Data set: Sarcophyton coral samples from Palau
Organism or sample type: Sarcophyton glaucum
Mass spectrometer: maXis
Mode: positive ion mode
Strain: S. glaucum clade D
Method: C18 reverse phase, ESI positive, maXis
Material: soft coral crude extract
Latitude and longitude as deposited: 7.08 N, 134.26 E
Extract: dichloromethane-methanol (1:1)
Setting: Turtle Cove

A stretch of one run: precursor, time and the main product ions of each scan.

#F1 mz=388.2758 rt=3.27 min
**> 30 %** 342.2312
**5–30 %** 343.1816 357.1932 356.2460 203.0835 299.1106 343.2324 329.1601 145.0735 355.1796 157.0748 344.2470 229.1022 177.0677 105.0374 161.0697 207.1047 197.1090 135.0515 163.0502 386.1892 247.1124

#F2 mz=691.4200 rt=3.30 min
**> 30 %** 357.1937
**5–30 %** 358.1970 343.2135 359.2073 355.1774
**≤ 5 %** 341.1985 344.2176 373.1873 356.1805 371.1730 360.2107 375.2395

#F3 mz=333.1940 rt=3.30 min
**> 30 %** 119.0548 105.0372 135.0515 145.0744 131.0564 133.0717 93.0355 107.0531 161.0700 177.0667 157.0746 143.0583 91.0197 121.0711 159.0914 149.0691 171.0921 147.0529 169.0755 183.0930 173.1080 175.0878

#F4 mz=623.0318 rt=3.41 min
**> 30 %** 623.0325 540.0040 477.9855
**5–30 %** 558.0143 343.2134 475.9894 393.9616 455.9819 415.9658 541.0072 413.9723 331.9428 457.9782 289.9292 351.9501
**≤ 5 %** 344.2195

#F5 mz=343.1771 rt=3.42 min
**> 30 %** 343.1771
**≤ 5 %** 341.1962 119.0541 105.0377 145.0742 143.0590 157.0763 133.0746 195.0959 159.0911 121.0713 131.0561 137.0327 107.0540 93.0349 81.0327 325.2023 341.1693 147.0895 175.0861 135.0518 191.0470

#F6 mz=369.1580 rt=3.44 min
**> 30 %** 369.1570
**5–30 %** 147.0898 171.0912 145.0744 93.0368 131.0554 119.0537 339.1474 121.0719 173.1080 161.0702 177.0663
**≤ 5 %** 107.0531 147.0517 149.0683 109.0307 169.0760 133.0734 159.0905 289.1035 151.0890 185.1096

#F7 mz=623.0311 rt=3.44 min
**> 30 %** 623.0318 540.0042
**5–30 %** 477.9844 558.0139 475.9911 393.9617 455.9820 541.0075 413.9695 415.9648 331.9425 351.9504
**≤ 5 %** 457.9774 289.9301 478.9844

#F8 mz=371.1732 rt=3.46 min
**> 30 %** 371.1742
**5–30 %** 369.1569 121.0702 133.0725 355.1742 107.0534 119.0550 339.1822 273.0947 355.1519 131.0565 157.0746 329.1947 325.1664 95.0514 339.1486 147.0906 145.0751 189.0652 171.0928 149.0707 219.0798

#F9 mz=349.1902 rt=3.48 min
**> 30 %** 121.0709 93.0347 177.0680 105.0374 133.0723 107.0535 167.0461 131.0561 181.0631 139.0471 119.0551 135.0515
**5–30 %** 152.0802 171.0926 157.0750 145.0739 147.0529 149.0691 91.0197 159.0919 161.0707 151.0491

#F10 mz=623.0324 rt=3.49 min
**> 30 %** 623.0322 540.0038 477.9848
**5–30 %** 558.0148 475.9891 393.9625 455.9818 415.9651 413.9704 541.0073 331.9419 351.9503 289.9291 457.9801
**≤ 5 %** 290.9131 373.9543

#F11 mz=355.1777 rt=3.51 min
**> 30 %** 355.1776
**5–30 %** 177.0684 119.0543 311.1490 145.0732 107.0527
**≤ 5 %** 133.0714 91.0191 159.0918 157.0759 149.0712 93.0359 161.0702 105.0358 325.1632 121.0705 131.0564 123.0518 79.0172 339.1799 337.1657 353.1622

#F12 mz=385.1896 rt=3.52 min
**> 30 %** 385.1895
**5–30 %** 353.1609
**≤ 5 %** 145.0748 177.0669 341.1668 354.1667 383.1751 161.0693 121.0342 257.0610 109.0686 91.0191 95.0515 131.0566 327.1807 133.0715 105.0361 299.1115 283.1169 107.0514 143.0582 341.1968

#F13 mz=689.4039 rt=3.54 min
**> 30 %** 357.1933
**5–30 %** 358.1968 355.1776
**≤ 5 %** 359.2039 356.1810

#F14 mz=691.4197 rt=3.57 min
**> 30 %** 357.1935
**5–30 %** 358.1971 343.2135 355.1779 359.2047
**≤ 5 %** 344.2172 356.1822 341.1966 373.1904

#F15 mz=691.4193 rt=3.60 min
**> 30 %** 357.1931
**5–30 %** 355.1773 358.1963 343.2134 359.2066 356.1821 373.1883
**≤ 5 %** 341.1973 344.2162 371.1723 345.2283 361.2244

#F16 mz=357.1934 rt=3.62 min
**> 30 %** 357.1931 355.1768
**≤ 5 %** 355.2135 283.1514 145.0746 105.0380 121.0719 107.0530 119.0539 81.0346 91.0193 95.0522 157.0747 327.1784 161.0685 185.1113 341.1908 171.0927 339.1832 159.0899 183.0921 133.0725

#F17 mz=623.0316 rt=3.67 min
**> 30 %** 623.0319 540.0034 477.9846
**5–30 %** 558.0155 455.9820 393.9615 475.9880 415.9656 541.0071 413.9696 331.9416 457.9788 351.9496 289.9284
**≤ 5 %** 478.9856 269.9222 373.9511

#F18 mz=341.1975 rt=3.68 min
**> 30 %** 341.1993 145.0741 339.1792
**5–30 %** 131.0564 107.0535 240.2151 159.0912 339.1429 105.0372 143.0576 161.0702 147.0889 81.0327 121.0709 169.0773 197.1125 93.0372 171.0902 95.0507 173.1131 135.0498 163.0865

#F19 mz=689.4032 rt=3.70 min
**> 30 %** 355.1779 357.1931
**5–30 %** 356.1811 358.1965 311.1492
**≤ 5 %** 359.2063 339.1821 325.1653 312.1527

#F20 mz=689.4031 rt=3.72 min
**> 30 %** 357.1933 355.1776
**5–30 %** 311.1489 358.1969 356.1814 353.1619 325.1652
**≤ 5 %** 359.2056 312.1532 339.1820 160.0605 340.1885

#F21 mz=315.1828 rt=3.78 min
**> 30 %** 105.0371 119.0550 133.0722 157.0751 145.0738 131.0570 161.0711 177.0676 107.0529 147.0899 149.0690 159.0910 121.0705 143.0585 93.0358 91.0194 163.0497 171.0928 135.0520 183.0940 109.0320 147.0541

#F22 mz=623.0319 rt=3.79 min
**> 30 %** 623.0321 540.0034
**5–30 %** 477.9853 558.0151 475.9886 455.9825 393.9635 415.9650 413.9705 331.9418 541.0066 289.9279 351.9500
**≤ 5 %** 457.9802 353.9473

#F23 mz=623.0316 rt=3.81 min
**> 30 %** 623.0324 540.0038
**5–30 %** 477.9851 558.0156 475.9885 393.9626 455.9827 415.9648 413.9687 331.9430 541.0060 351.9501 289.9282 457.9770
**≤ 5 %** 353.9436

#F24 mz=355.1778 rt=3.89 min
**> 30 %** 355.1771 353.1609
**5–30 %** 177.0672 105.0377 157.0760 107.0535 205.0995 143.0587 121.0712 93.0351 119.0557 131.0553 159.0906 161.1051 133.0733 135.0533 159.0555 173.0699 169.0753 163.0842 149.0687 197.1118

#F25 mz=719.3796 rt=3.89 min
**> 30 %** 371.1733 387.2054 354.1695
**5–30 %** 311.1488 353.1615 372.1770 339.1452 355.1761 373.1879 325.1285 357.1929 202.0389 257.0616 388.2086 188.0219 312.1527 373.2239 285.1678 375.2406 401.2234
**≤ 5 %** 329.1608 369.1586

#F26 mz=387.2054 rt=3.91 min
**> 30 %** 387.2050 285.1676
**5–30 %** 124.9908 286.1714
**≤ 5 %** 327.1810

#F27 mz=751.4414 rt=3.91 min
**> 30 %** 387.2055
**5–30 %** 388.2090 285.1681
**≤ 5 %** 389.2129 286.1717

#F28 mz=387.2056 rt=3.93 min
**> 30 %** 387.2052 285.1679
**5–30 %** 124.9911 286.1709
**≤ 5 %** 327.1826 385.1909

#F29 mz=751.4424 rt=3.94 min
**> 30 %** 387.2055
**5–30 %** 388.2084 285.1680
**≤ 5 %** 389.2147 385.1909 401.2221 286.1712 371.1730 124.9911

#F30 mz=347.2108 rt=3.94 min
**> 30 %** 159.0911 131.0568 145.0740 105.0368 119.0555 107.0534 143.0581 133.0717 147.0895 157.0751 177.0680 149.0695 171.0925 173.1083 169.0768 159.0551 183.0944 161.0701 187.0900 209.1123 173.0726 197.1123

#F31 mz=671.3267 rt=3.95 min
**> 30 %** 671.3260 357.1936
**5–30 %** 353.1610 341.1980 355.1778 339.1793 359.2094 509.2686 343.2125 327.1819 358.1969 355.2116 356.1782 354.1639
**≤ 5 %** 344.1381 510.2719 342.2002 325.2007 371.1764 340.1839 263.1099 360.2107

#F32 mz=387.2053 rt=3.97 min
**> 30 %** 387.2050 285.1675
**5–30 %** 287.1093 385.1898 124.9903 327.1806 355.1742 133.0739
**≤ 5 %** 286.1712 131.0562 341.1656 315.1450 145.0705 81.0322 197.1117 107.0528 119.0550 183.0931 157.0768 385.2277 343.1442 147.0544

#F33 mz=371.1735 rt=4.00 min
**> 30 %** 353.1607 313.1641 147.0888 369.1942 157.0759 187.0120 105.0360 145.0734
**5–30 %** 93.0356 332.2527 339.1453 119.0545 121.0698 175.0889 169.0761 143.0587 341.1609 133.0735 131.0557 161.0718 202.0412 173.1101

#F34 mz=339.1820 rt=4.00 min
**> 30 %** 339.1826
**5–30 %** 133.0729 123.0512 119.0561 105.0370 121.0714 145.0747 161.1086 93.0352 149.0684 161.0716 151.0869 159.0939 107.0525 143.0580 157.0748 173.1081 149.1061 117.0370 183.0924 95.0505 131.0569

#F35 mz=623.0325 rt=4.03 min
**> 30 %** 623.0317 540.0033 477.9841
**5–30 %** 558.0154 475.9895 393.9630 455.9811 413.9708 415.9642 331.9426 541.0045 289.9296 351.9493 457.9771
**≤ 5 %** 373.9550

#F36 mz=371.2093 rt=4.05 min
**> 30 %** 371.2091
**≤ 5 %** 145.0742 131.0571 143.0590 119.0534 369.1942 189.0314 93.0362 159.0917 157.0740 171.0940 107.0532 311.1493 105.0372 187.1249 117.0385 369.1541 353.1607 161.1078 133.0730 181.0760 121.0715

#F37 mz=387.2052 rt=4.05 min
**> 30 %** 387.2062 285.1682
**5–30 %** 124.9910 286.1715 385.1877 299.1107
**≤ 5 %** 327.1785 133.0692 121.0690 355.1786 329.1689 341.1719 173.1067 183.0942 287.1753 95.0501 327.1493 385.2289 315.1803 149.0691 315.1408 287.1097

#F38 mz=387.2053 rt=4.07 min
**> 30 %** 285.1678 387.2055
**5–30 %** 124.9910 286.1711
**≤ 5 %** 299.1146 327.1809 287.1737 385.1895

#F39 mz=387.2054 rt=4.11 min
**> 30 %** 387.2043 285.1675
**5–30 %** 124.9909 286.1702
**≤ 5 %** 385.1902 145.0724 327.1786 159.0895 360.2060 369.1924 385.2224

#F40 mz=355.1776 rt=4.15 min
**> 30 %** 355.1777
**5–30 %** 353.1591 345.1577
**≤ 5 %** 119.0555 337.1669 241.1025 131.0565 169.0751 133.0710 149.0702 197.1098 142.0504 327.1497 159.0931 177.0660 339.1803 105.0382 107.0535 137.0662 159.0546 270.1079 109.0691

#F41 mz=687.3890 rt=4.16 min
**> 30 %** 355.1771 343.2128 371.2099 341.1975 373.2251 357.1934
**5–30 %** 371.1735 356.1810 387.2055 353.1611 339.1820 369.1564 342.2007 372.2119 354.1664 359.2083 344.2157 367.1782 373.1900 369.1923 374.2304 323.1850

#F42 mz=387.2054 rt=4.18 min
**> 30 %** 387.2054 285.1674
**5–30 %** 124.9910 385.1907 286.1721
**≤ 5 %** 327.1806 355.1782 273.1320 84.9232 311.1871

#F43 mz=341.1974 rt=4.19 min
**> 30 %** 341.1968
**5–30 %** 159.0547 145.0741 149.0697 159.0905 119.0551 161.0722 147.0882 173.0729 339.1827 107.0523 300.2182 109.0325 215.1213 105.0370 143.0570 283.1869 157.0752 169.0777 175.0876 147.0527 133.0718

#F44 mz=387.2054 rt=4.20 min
**> 30 %** 387.2052 285.1682
**5–30 %** 385.1889 124.9908 286.1725
**≤ 5 %** 385.2270 371.1768 159.0910 327.1813 357.1915 359.1808 355.1726 185.1092 119.0547 203.0835 182.0874 311.1857 79.0193 121.0710 166.0518 171.0931 345.2294

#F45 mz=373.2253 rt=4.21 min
**> 30 %** 371.2098 373.2247
**≤ 5 %** 105.0372

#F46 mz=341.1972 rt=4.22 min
**> 30 %** 341.1978
**5–30 %** 149.0694
**≤ 5 %** 339.1831 119.0548 133.0711 145.0741 157.0752 107.0531 175.0874 161.0699 159.0903 109.0334 159.0541 215.1234 105.0382 131.0554 173.1115 181.0778 169.0770 197.1124 199.1275 109.0694

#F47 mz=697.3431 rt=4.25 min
**> 30 %** 697.3422
**5–30 %** 535.2856 357.1462
**≤ 5 %** 536.2896 695.3275 276.1159 341.1981 385.1901 365.0982 369.1932 421.1251 358.1491 357.1938 347.0820 228.0372 156.0108

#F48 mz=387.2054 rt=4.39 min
**> 30 %** 341.1609 355.1768
**5–30 %** 387.2050 342.1639 271.1142 385.2255 283.1512 369.1936 327.1819 385.1896 356.1820 275.1102
**≤ 5 %** 159.0906 107.0531 133.0716 325.1976 203.0854 145.0737 119.0546 171.0936 173.1087 329.1622

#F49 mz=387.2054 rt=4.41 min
**> 30 %** 341.1608 355.1771
**5–30 %** 385.2247 387.2065 342.1638 327.1807 385.1906 283.1508 271.1179 133.0720 175.0496 115.0548 356.1818 157.0754
**≤ 5 %** 159.0902 119.0545 369.1945 275.1095 203.0821 105.0362 263.1077 325.2019

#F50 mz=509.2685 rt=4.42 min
**> 30 %** 509.2686
**5–30 %** 258.0601
**≤ 5 %** 203.0320 342.1196 218.0946 424.2043 259.0626 121.0699 300.1773 185.0217 316.1090 401.1895 319.2135 276.1202 272.0693 119.0544 134.0285 507.2894 361.1535 185.1092 287.1035 325.1368

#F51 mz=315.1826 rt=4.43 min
**> 30 %** 145.0731 157.0751 105.0375 133.0728 107.0533 171.0927 121.0711 159.0908 131.0565 143.0580 119.0550 149.0700 183.0939 161.0715 169.0758 177.0667 173.1079 93.0356 135.0521 91.0189 199.0895 156.0667

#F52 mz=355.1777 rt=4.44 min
**> 30 %** 355.1778 255.1178
**5–30 %** 119.0554 273.1315 325.1641 133.0750 145.0731 339.1816 147.0893 187.0517 121.0337 256.1261
**≤ 5 %** 107.0525 149.0689 135.0499 131.0562 105.0376 353.1643 169.0773 157.0753 323.1860 173.0329

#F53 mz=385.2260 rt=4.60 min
**> 30 %** 341.1977 327.1811
**5–30 %** 342.2017 107.0531 325.2020 275.1097 370.2016 283.1524 369.1938 355.1760 159.0915 219.0791 385.2257 189.0663
**≤ 5 %** 311.1859 133.0724 145.0735 217.0649 79.0174 175.0499 119.0547 287.1098

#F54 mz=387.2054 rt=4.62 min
**> 30 %** 341.1974 327.1814
**5–30 %** 342.2005 283.1516 370.2003 355.1771 275.1098 387.2056 287.1470 369.1935 219.0798 385.2261 217.0995 311.1849 328.1840
**≤ 5 %** 189.0661 205.0619 217.0644 107.0538 175.0491 340.1893 245.0963

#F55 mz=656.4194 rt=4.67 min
**> 30 %** 341.1977
**5–30 %** 337.1664 342.2011 393.1866 375.1754 339.1815
**≤ 5 %** 301.2029 357.1629 331.1831 338.1751 294.1964 316.1933 319.2141 227.1605 257.2090

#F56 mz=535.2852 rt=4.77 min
**> 30 %** 535.2847
**5–30 %** 533.3422
**≤ 5 %** 373.1589 391.1706 355.1482 352.2501 515.3299 476.2715 533.2686 203.0313 329.1660 412.2734 374.1562 477.2757 353.2540 497.3218 311.1550 185.0192 133.0730 333.1530 339.1818 217.0994

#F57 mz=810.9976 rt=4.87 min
**> 30 %** 652.3893 652.8911 653.3928 494.2828
**5–30 %** 494.7844 495.2885 671.3648 373.1600 503.2885 653.8941 299.1870 317.1988 503.7903 391.1708 495.7907 355.1480 672.3671 336.1739 337.1812 281.1753 473.2937 472.2862

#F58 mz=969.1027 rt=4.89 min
**> 30 %** 339.1824 652.3900 652.8918
**5–30 %** 653.3935 357.1939 340.1858 655.3981 494.2832 653.8951 494.7845
**≤ 5 %** 503.2886 358.1974 503.7913 671.3639 656.4013 654.3928 495.2876

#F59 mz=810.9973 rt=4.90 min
**> 30 %** 652.3899 652.8919 494.2831 653.3936 494.7849
**5–30 %** 671.3643 373.1596 495.2887 503.2881 653.8948 391.1716 299.1873 503.7908 317.1992 495.7906 672.3689 336.1735 496.2963 355.1481 281.1756 135.0882 689.3745

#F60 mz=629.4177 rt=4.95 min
**> 30 %** 313.2014 311.1855
**5–30 %** 314.2049 312.1887 299.1866 317.2000 341.1976 281.1754
**≤ 5 %** 339.1819 253.1786 135.0883 271.1902 147.0894 173.1090 175.0882 177.0668 315.2079 171.0918 119.0552 197.1099 133.0727 217.1033

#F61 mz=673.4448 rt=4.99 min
**> 30 %** 357.2297
**5–30 %** 358.2330 355.1779 359.2431
**≤ 5 %** 359.2116 339.1815 325.2033 355.2120 356.1802

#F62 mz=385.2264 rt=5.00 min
**> 30 %** 385.2261 325.2018
**5–30 %** 383.2114 326.2052 133.0726 131.0583 107.0530 159.0907 145.0733 105.0374 341.1676 119.0534 121.0702 135.0891 157.0766
**≤ 5 %** 143.0581 95.0525 359.1785 79.0180 327.2190 93.0349 109.0711

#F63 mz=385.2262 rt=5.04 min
**> 30 %** 385.2261
**5–30 %** 325.2016
**≤ 5 %** 326.2056 133.0728 145.0744 367.2127 159.0912 119.0545 107.0530 147.0896 157.0748 105.0379 93.0348 131.0561 143.0582 171.0923 169.0773 211.1272 383.2126 121.0710 267.1938 173.1079
